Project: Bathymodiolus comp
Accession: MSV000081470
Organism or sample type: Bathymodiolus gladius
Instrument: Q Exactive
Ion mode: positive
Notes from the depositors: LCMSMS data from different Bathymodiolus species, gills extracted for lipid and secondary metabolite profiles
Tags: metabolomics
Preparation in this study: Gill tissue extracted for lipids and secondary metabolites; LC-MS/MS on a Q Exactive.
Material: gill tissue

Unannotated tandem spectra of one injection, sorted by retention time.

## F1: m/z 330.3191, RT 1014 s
# Product m/z	rel. int.
98.9845	15
258.8770	4
268.2632	100
269.2665	60
270.2696	2
302.8664	4
330.3172	2

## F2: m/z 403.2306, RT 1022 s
# Product m/z	rel. int.
83.0860	2
129.0181	10
157.0127	7
185.0804	12
252.8814	2
266.8945	2
279.1465	4
283.2633	31
284.2669	8
297.1577	2
298.8736	2
313.1982	5
323.1736	11
334.8061	2
341.1852	13
345.1872	4
359.1363	7
403.2297	100

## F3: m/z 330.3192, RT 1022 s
# Product m/z	rel. int.
98.9845	21
258.8772	4
268.2634	100
269.2667	78
270.2700	4
302.8670	5
330.3173	3

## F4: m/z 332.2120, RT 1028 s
# Product m/z	rel. int.
91.0546	2
98.9846	47
100.9888	3
176.9893	5
242.8641	4
258.8767	4
259.8774	10
260.8748	30
268.2635	10
269.2668	25
270.2698	95
271.2730	8
285.8568	3
286.8544	11
302.8677	3
303.8678	12
304.8646	34
332.2124	100

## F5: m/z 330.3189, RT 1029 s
# Product m/z	rel. int.
98.9846	15
258.8773	4
268.2634	100
269.2667	61
270.2699	3
302.8669	5
330.3174	3

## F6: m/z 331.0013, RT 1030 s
# Product m/z	rel. int.
98.9846	33
176.9894	2
258.8770	9
268.2633	14
269.2667	100
270.2699	10
284.8569	3
302.8668	8

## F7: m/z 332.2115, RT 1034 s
# Product m/z	rel. int.
91.0545	2
98.9846	50
117.0701	4
176.9890	5
240.2684	2
242.8634	5
258.8778	4
259.8774	11
260.8749	33
268.2634	10
269.2668	23
270.2698	86
271.2720	10
285.8566	3
286.8539	13
303.8679	14
304.8647	39
332.2124	100

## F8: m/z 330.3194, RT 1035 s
# Product m/z	rel. int.
98.9846	17
258.8773	4
268.2634	100
269.2667	63
270.2699	3
302.8669	5
330.3178	3

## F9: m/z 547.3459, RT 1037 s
# Product m/z	rel. int.
86.8698	48
89.0600	100
119.0854	83
133.0860	63
184.0739	74
200.7821	55
232.9298	52
274.8720	75
452.9895	56
487.3331	63

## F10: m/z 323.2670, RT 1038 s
# Product m/z	rel. int.
57.0705	3
59.0500	18
67.0743	4
67.0780	5
95.0860	4
101.0602	7
226.0689	9
232.8348	15
246.9115	12
250.8471	11
256.8786	8
262.2141	76
263.2183	7
269.8930	22
276.8255	10
294.8354	100
295.8368	10
298.8736	7

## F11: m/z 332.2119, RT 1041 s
# Product m/z	rel. int.
91.0548	3
98.9847	49
117.0700	3
176.9888	4
242.8643	6
258.8772	5
259.8779	11
260.8749	31
268.2637	8
269.2667	24
270.2699	86
271.2728	9
285.8557	4
286.8540	10
302.8677	3
303.8673	13
304.8646	38
332.2125	100

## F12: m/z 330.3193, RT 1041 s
# Product m/z	rel. int.
98.9845	17
258.8771	4
268.2633	100
269.2666	61
270.2697	2
302.8668	4
330.3168	2

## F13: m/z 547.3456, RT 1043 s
# Product m/z	rel. int.
51.0241	2
74.9069	2
89.0601	8
124.0189	2
547.3509	100

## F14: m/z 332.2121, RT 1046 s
# Product m/z	rel. int.
91.0546	3
98.9845	50
176.9886	5
240.2682	3
242.8636	4
258.8773	5
259.8781	10
260.8746	28
268.2635	11
269.2667	24
270.2698	92
271.2731	10
285.8556	3
286.8544	12
302.8666	3
303.8676	13
304.8644	39
332.2122	100

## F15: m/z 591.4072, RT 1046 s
# Product m/z	rel. int.
81.9190	2
89.0602	2
139.0150	3
255.3084	2
283.7574	2
314.1292	2
461.5234	2
464.0285	2
497.1099	11
498.1097	2
568.7794	2
591.4111	100

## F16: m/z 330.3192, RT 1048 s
# Product m/z	rel. int.
98.9845	20
258.8773	5
268.2632	100
269.2665	73
270.2694	3
302.8665	6
330.3172	3

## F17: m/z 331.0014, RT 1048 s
# Product m/z	rel. int.
98.9845	32
176.9892	2
258.8771	8
268.2632	14
269.2667	100
270.2697	10
284.8559	3
302.8671	11

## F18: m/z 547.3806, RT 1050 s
# Product m/z	rel. int.
61.9271	43
74.0643	39
82.9538	40
89.0601	82
133.0854	69
248.8235	41
274.8729	100
306.1061	41

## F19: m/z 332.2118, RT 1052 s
# Product m/z	rel. int.
98.9845	53
176.9888	5
240.2685	3
242.8630	5
258.8774	4
259.8779	10
260.8745	32
268.2638	10
269.2665	25
270.2697	91
271.2722	8
285.8582	3
286.8541	10
302.8660	2
303.8675	13
304.8646	35
322.8386	2
332.2124	100

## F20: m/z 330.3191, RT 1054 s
# Product m/z	rel. int.
98.9846	15
258.8770	4
268.2633	100
269.2666	60
270.2696	3
302.8666	5
330.3174	2

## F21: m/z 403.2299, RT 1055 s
# Product m/z	rel. int.
57.0706	4
71.0861	2
83.0859	2
129.0182	8
157.0130	5
185.0810	8
252.8801	2
254.8820	2
266.8958	2
283.2629	38
284.2663	11
313.1984	5
323.1732	15
331.2099	6
341.1846	12
345.1883	2
359.1385	6
403.2295	100

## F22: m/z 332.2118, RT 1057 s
# Product m/z	rel. int.
98.9845	58
176.9886	4
180.8635	2
240.2690	3
242.8637	4
258.8771	3
259.8770	8
260.8745	30
268.2635	8
269.2666	24
270.2697	86
271.2726	10
285.8568	3
286.8537	11
302.8659	2
303.8669	12
304.8645	36
332.2122	100

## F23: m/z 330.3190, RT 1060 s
# Product m/z	rel. int.
98.9845	19
258.8769	5
268.2632	100
269.2665	74
270.2694	3
302.8668	6
330.3175	2

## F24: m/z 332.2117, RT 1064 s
# Product m/z	rel. int.
98.9845	53
100.9886	3
176.9891	5
240.2688	3
242.8635	4
258.8772	5
259.8774	11
260.8747	32
268.2631	10
269.2666	25
270.2697	89
271.2718	8
285.8574	3
286.8539	9
302.8656	3
303.8677	13
304.8645	38
332.2122	100

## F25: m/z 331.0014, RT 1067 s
# Product m/z	rel. int.
98.9846	28
176.9890	2
258.8769	8
268.2633	16
269.2666	100
270.2697	11
284.8559	2
302.8667	10

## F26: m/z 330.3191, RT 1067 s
# Product m/z	rel. int.
98.9846	15
258.8772	4
268.2633	100
269.2666	57
270.2699	2
302.8668	5
330.3185	2

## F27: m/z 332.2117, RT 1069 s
# Product m/z	rel. int.
91.0545	3
98.9846	54
100.9887	3
176.9892	6
242.8632	4
258.8783	4
259.8777	9
260.8746	34
268.2632	10
269.2666	29
270.2697	92
271.2722	8
285.8562	4
286.8542	10
302.8673	3
303.8671	12
304.8645	40
332.2123	100

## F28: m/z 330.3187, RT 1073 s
# Product m/z	rel. int.
98.9845	19
258.8768	5
268.2632	100
269.2664	74
270.2697	3
302.8668	6
330.3183	3

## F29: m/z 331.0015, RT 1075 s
# Product m/z	rel. int.
98.9845	30
176.9892	2
258.8768	8
268.2632	15
269.2666	100
270.2696	11
284.8554	2
302.8666	10

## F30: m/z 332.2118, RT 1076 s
# Product m/z	rel. int.
98.9845	53
176.9891	5
180.8643	2
240.2688	3
242.8634	4
258.8771	3
259.8776	11
260.8748	34
268.2634	9
269.2665	29
270.2698	92
271.2726	8
285.8551	4
286.8539	11
302.8661	3
303.8675	14
304.8644	42
332.2122	100

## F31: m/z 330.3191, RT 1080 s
# Product m/z	rel. int.
98.9845	17
258.8769	4
268.2632	100
269.2665	62
270.2699	3
302.8669	5
330.3170	2

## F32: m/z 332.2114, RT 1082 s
# Product m/z	rel. int.
98.9845	50
176.9893	4
180.8634	3
240.2688	3
242.8634	5
258.8768	4
259.8773	10
260.8746	35
268.2632	10
269.2666	24
270.2697	87
271.2726	10
285.8569	4
286.8538	12
302.8664	3
303.8674	13
304.8643	38
332.2122	100

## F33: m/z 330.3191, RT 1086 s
# Product m/z	rel. int.
98.9846	15
258.8769	4
268.2633	100
269.2666	58
270.2696	3
302.8669	5
330.3187	2

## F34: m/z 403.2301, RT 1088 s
# Product m/z	rel. int.
57.0705	3
59.0497	2
69.0704	2
81.0702	2
89.0601	1
104.1072	2
129.0180	7
157.0128	4
185.0806	8
283.2628	58
284.2664	17
287.1461	1
313.1978	5
331.2079	5
341.1821	4
345.1870	4
359.1373	5
403.2296	100

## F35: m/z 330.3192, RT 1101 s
# Product m/z	rel. int.
98.9845	15
258.8770	3
268.2633	100
269.2666	58
270.2701	2
302.8671	4

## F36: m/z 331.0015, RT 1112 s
# Product m/z	rel. int.
98.9845	29
176.9890	2
258.8771	8
268.2633	15
269.2666	100
270.2696	10
284.8557	3
302.8667	11

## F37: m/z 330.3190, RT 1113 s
# Product m/z	rel. int.
98.9846	21
258.8769	4
268.2633	100
269.2666	74
270.2698	3
302.8668	6
330.3179	2

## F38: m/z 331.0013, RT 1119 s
# Product m/z	rel. int.
98.9845	32
176.9891	3
258.8769	7
268.2632	15
269.2666	100
270.2697	11
284.8559	3
302.8666	9

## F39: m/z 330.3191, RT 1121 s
# Product m/z	rel. int.
98.9845	21
258.8770	5
268.2632	100
269.2664	76
270.2695	4
302.8667	7
330.3178	3

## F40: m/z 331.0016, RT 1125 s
# Product m/z	rel. int.
98.9845	33
176.9889	2
258.8769	9
268.2632	14
269.2665	100
270.2696	11
284.8560	3
302.8664	11

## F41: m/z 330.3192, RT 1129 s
# Product m/z	rel. int.
98.9845	18
258.8768	4
268.2632	100
269.2665	63
270.2696	3
302.8667	6
330.3180	2

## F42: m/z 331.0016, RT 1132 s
# Product m/z	rel. int.
98.9846	30
176.9890	2
258.8772	9
268.2635	14
269.2668	100
270.2700	10
284.8562	3
302.8668	11

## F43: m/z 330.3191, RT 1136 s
# Product m/z	rel. int.
98.9845	17
258.8770	4
268.2632	100
269.2664	64
270.2698	2
302.8667	5
330.3181	2

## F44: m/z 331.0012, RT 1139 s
# Product m/z	rel. int.
98.9845	32
176.9891	2
258.8770	8
268.2632	14
269.2665	100
270.2697	11
284.8562	3
302.8668	11

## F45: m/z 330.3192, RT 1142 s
# Product m/z	rel. int.
98.9845	21
258.8771	5
268.2632	100
269.2665	72
270.2695	3
302.8668	7
330.3176	2

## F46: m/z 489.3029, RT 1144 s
# Product m/z	rel. int.
66.9828	7
95.0850	1
139.1478	1
259.8763	1
336.8010	2
338.7982	1
344.0349	1
362.7816	1
409.2267	7
429.1671	1
447.1806	12
489.2980	100

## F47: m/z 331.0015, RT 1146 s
# Product m/z	rel. int.
98.9845	32
176.9890	2
258.8770	8
268.2631	15
269.2665	100
270.2696	10
284.8555	3
302.8666	10

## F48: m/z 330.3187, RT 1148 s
# Product m/z	rel. int.
98.9845	17
258.8768	3
268.2632	100
269.2664	60
270.2695	2
302.8663	5
330.3173	2

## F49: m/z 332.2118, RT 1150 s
# Product m/z	rel. int.
91.0545	2
98.9845	45
100.9886	2
176.9891	4
240.2690	3
242.8636	4
258.8768	3
259.8778	9
260.8746	27
268.2628	10
269.2666	24
270.2697	77
271.2729	9
285.8583	4
286.8536	10
303.8676	11
304.8645	29
332.2122	100

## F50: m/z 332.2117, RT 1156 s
# Product m/z	rel. int.
98.9845	54
100.9885	3
176.9883	4
240.2690	3
242.8641	5
258.8780	4
259.8779	11
260.8746	32
268.2630	9
269.2667	26
270.2697	89
271.2721	8
285.8563	4
286.8539	11
302.8657	3
303.8677	14
304.8643	36
332.2123	100

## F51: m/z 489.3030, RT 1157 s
# Product m/z	rel. int.
189.7780	1
301.1400	1
336.8020	1
362.7839	2
409.2269	11
429.1729	2
447.1811	21
489.2975	100

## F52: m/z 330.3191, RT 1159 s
# Product m/z	rel. int.
98.9845	16
258.8771	4
268.2633	100
269.2665	61
270.2700	2
302.8667	5
330.3177	2

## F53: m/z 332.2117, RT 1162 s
# Product m/z	rel. int.
98.9845	46
100.9886	3
176.9893	5
240.2684	2
242.8639	5
258.8766	4
259.8776	9
260.8745	31
268.2631	9
269.2664	24
270.2697	79
271.2722	8
285.8557	3
286.8537	12
302.8655	3
303.8677	11
304.8643	32
332.2122	100

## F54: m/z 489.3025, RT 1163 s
# Product m/z	rel. int.
66.8945	8
67.0545	1
79.0370	1
81.0701	1
206.8484	1
216.9650	1
221.8162	1
336.8016	1
362.7794	1
383.2113	3
409.2274	14
418.9865	1
429.1670	3
447.1817	24
489.2988	100

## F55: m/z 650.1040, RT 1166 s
# Product m/z	rel. int.
89.0599	26
201.2243	19
287.8584	25
323.8797	23
379.9062	74
435.1880	100
475.1219	25
477.1322	37
479.1304	32
495.9856	20
543.0482	95
545.0579	64
560.0538	22
561.0556	77
563.0688	25
593.9408	21
600.8734	30
604.0987	81

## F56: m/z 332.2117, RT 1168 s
# Product m/z	rel. int.
98.9845	46
100.9885	2
176.9892	4
240.2681	2
242.8636	4
258.8773	4
259.8773	9
260.8746	26
268.2636	10
269.2666	24
270.2697	80
271.2726	7
285.8562	3
286.8536	7
302.8658	2
303.8666	11
304.8647	33
332.2121	100

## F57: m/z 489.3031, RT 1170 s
# Product m/z	rel. int.
60.0608	1
89.0601	1
213.0105	2
271.0304	1
336.8039	2
339.1884	1
358.2935	1
362.7811	1
365.2015	2
383.2134	2
409.2286	25
410.2321	4
429.1707	2
447.1812	20
489.2982	100

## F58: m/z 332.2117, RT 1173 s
# Product m/z	rel. int.
57.0706	2
91.0545	2
98.9846	47
176.9890	5
242.8648	4
258.8778	4
259.8778	11
260.8747	27
268.2631	10
269.2665	21
270.2697	78
271.2724	9
285.8553	4
286.8538	10
302.8666	2
303.8675	12
304.8645	30
332.2122	100

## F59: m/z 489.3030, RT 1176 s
# Product m/z	rel. int.
59.0498	4
67.0549	1
89.0604	1
186.9939	1
213.0098	4
336.2271	1
336.8033	1
362.7837	2
365.2041	5
383.2137	6
387.8322	1
396.8635	1
409.2285	46
410.2370	6
429.1707	1
447.1830	18
489.2977	100

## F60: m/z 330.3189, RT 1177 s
# Product m/z	rel. int.
98.9844	18
258.8768	5
268.2630	100
269.2663	72
270.2693	3
302.8666	6
330.3177	3

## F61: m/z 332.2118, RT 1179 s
# Product m/z	rel. int.
91.0547	3
98.9845	45
176.9892	4
242.8645	4
258.8774	4
259.8775	8
260.8746	27
268.2629	11
269.2665	22
270.2696	79
271.2733	8
285.8568	3
286.8539	10
302.8669	3
303.8674	10
304.8644	33
322.8381	2
332.2122	100

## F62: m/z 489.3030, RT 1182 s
# Product m/z	rel. int.
66.9769	7
186.9939	2
213.0100	6
336.8015	2
339.1854	2
362.7802	3
365.1991	6
383.2120	8
409.2289	64
410.2317	9
429.1678	4
447.1814	16
489.2985	100

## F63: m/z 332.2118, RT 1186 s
# Product m/z	rel. int.
57.0705	2
98.9845	51
100.9886	2
176.9892	5
242.8636	5
258.8774	3
259.8768	9
260.8746	30
268.2632	9
269.2666	24
270.2696	88
271.2725	8
285.8578	3
286.8535	10
302.8666	3
303.8672	12
304.8645	37
332.2123	100

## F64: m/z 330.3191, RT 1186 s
# Product m/z	rel. int.
98.9845	21
258.8772	5
268.2631	100
269.2664	76
270.2697	3
302.8668	6
330.3182	2

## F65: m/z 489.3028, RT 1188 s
# Product m/z	rel. int.
186.9937	2
213.0096	7
362.7841	2
365.1993	6
383.2131	10
409.2291	77
410.2328	12
429.1703	2
447.1814	20
489.2988	100

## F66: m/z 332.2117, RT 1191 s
# Product m/z	rel. int.
57.0704	2
98.9845	49
176.9887	5
240.2679	2
242.8643	4
258.8768	4
259.8776	8
260.8745	30
268.2629	10
269.2665	24
270.2697	84
271.2725	7
285.8546	4
286.8534	11
302.8658	3
303.8670	13
304.8642	37
332.2120	100

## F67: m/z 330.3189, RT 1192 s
# Product m/z	rel. int.
98.9845	17
258.8769	4
268.2632	100
269.2665	61
270.2698	3
302.8665	5
330.3175	2

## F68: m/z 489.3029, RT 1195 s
# Product m/z	rel. int.
186.9938	4
213.0106	6
362.7825	2
365.2014	8
383.2133	10
409.2287	77
410.2312	11
447.1817	14
489.2994	100

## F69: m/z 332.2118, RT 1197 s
# Product m/z	rel. int.
91.0544	3
98.9845	49
100.9885	3
176.9888	5
180.8638	2
242.8633	5
258.8775	4
259.8775	9
260.8746	31
268.2634	10
269.2665	23
270.2696	81
271.2726	8
285.8568	4
286.8537	12
303.8676	13
304.8643	34
332.2121	100

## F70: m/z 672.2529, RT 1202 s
# Product m/z	rel. int.
59.0499	7
66.0297	3
71.0859	3
85.1018	3
87.0451	3
89.0598	4
101.0604	5
263.7927	3
343.6951	3
344.2556	100
345.2598	19
622.8954	5

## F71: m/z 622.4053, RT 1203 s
# Product m/z	rel. int.
89.0602	2
241.7518	2
301.1409	33
303.8901	3
313.2473	2
344.2557	100
345.2585	9
453.1398	6
471.1501	11
491.1950	3
513.0566	3
517.0687	4
576.1056	24
578.1210	14

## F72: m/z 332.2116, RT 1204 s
# Product m/z	rel. int.
91.0544	2
98.9845	47
100.9884	2
176.9889	4
242.8635	4
258.8768	3
259.8774	9
260.8746	30
268.2631	8
269.2667	22
270.2697	80
271.2721	9
285.8575	2
286.8539	11
302.8664	2
303.8676	12
304.8644	34
332.2122	100

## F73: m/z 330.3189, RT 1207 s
# Product m/z	rel. int.
98.9845	16
258.8770	4
268.2632	100
269.2665	61
270.2698	3
302.8667	5
330.3176	2

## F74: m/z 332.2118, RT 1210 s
# Product m/z	rel. int.
57.0705	2
98.9845	35
176.9888	3
180.8636	2
242.8634	4
258.8774	3
259.8773	8
260.8745	29
268.2638	8
269.2667	21
270.2697	74
271.2726	9
285.8557	3
286.8540	10
302.8670	2
303.8676	13
304.8644	31
332.2122	100
